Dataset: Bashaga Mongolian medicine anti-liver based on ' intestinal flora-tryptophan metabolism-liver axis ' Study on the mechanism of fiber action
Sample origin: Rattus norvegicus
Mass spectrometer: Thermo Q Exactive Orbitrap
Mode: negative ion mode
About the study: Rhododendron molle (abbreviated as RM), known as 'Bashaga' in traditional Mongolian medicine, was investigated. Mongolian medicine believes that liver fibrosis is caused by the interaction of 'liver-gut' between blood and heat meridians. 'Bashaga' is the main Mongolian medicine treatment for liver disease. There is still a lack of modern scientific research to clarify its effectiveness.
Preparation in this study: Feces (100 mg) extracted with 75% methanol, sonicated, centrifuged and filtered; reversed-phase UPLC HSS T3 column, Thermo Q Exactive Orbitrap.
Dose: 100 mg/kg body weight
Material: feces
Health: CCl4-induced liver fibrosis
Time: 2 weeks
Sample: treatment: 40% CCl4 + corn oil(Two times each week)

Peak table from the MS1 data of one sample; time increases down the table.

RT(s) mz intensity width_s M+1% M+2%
461 522.3513 3.3e4 22 - -
463 170.8830 4.8e5 50 - -
463 132.8666 3.7e5 124 - -
463 207.9178 3.2e5 113 - -
463 149.9119 2.5e5 55 - -
463 277.1442 2.3e5 9 - -
463 240.9016 2.2e5 94 - -
463 291.1599 1.2e5 9 - -
463 347.2224 1.1e5 11 - -
463 462.3309 1.1e5 20 - -
463 178.9148 1.0e5 48 - -
463 215.8798 9.8e4 57 - -
463 144.9420 9.1e4 55 - -
463 363.2205 8.8e4 9 - -
463 166.8906 8.3e4 57 - -
463 653.3727 7.5e4 11 - -
463 199.8860 7.3e4 57 - -
463 694.3909 6.7e4 44 - -
463 543.2571 6.3e4 11 - -
463 529.3158 4.9e4 13 - -
463 473.2905 4.9e4 39 - -
463 222.9128 4.8e4 52 - -
463 351.1844 4.5e4 9 - -
463 143.9377 4.3e4 15 - -
463 525.3788 4.0e4 26 - -
463 196.8105 3.7e4 20 - -
463 190.0136 3.1e4 61 - -
465 634.2045 3.9e5 9 32 98
465 598.2277 3.2e5 9 29 55
465 537.2550 3.1e5 9 - -
465 502.2937 2.4e5 9 40 -
465 491.3375 1.6e5 15 37 -
465 411.1472 1.5e5 9 32 -
465 638.1996 1.2e5 11 - -
465 625.2464 1.2e5 9 - -
465 478.3612 8.4e4 15 - -
465 527.3039 7.6e4 15 - -
465 455.2469 6.3e4 11 - -
465 373.2380 5.5e4 13 - -
465 650.3660 4.7e4 33 - -
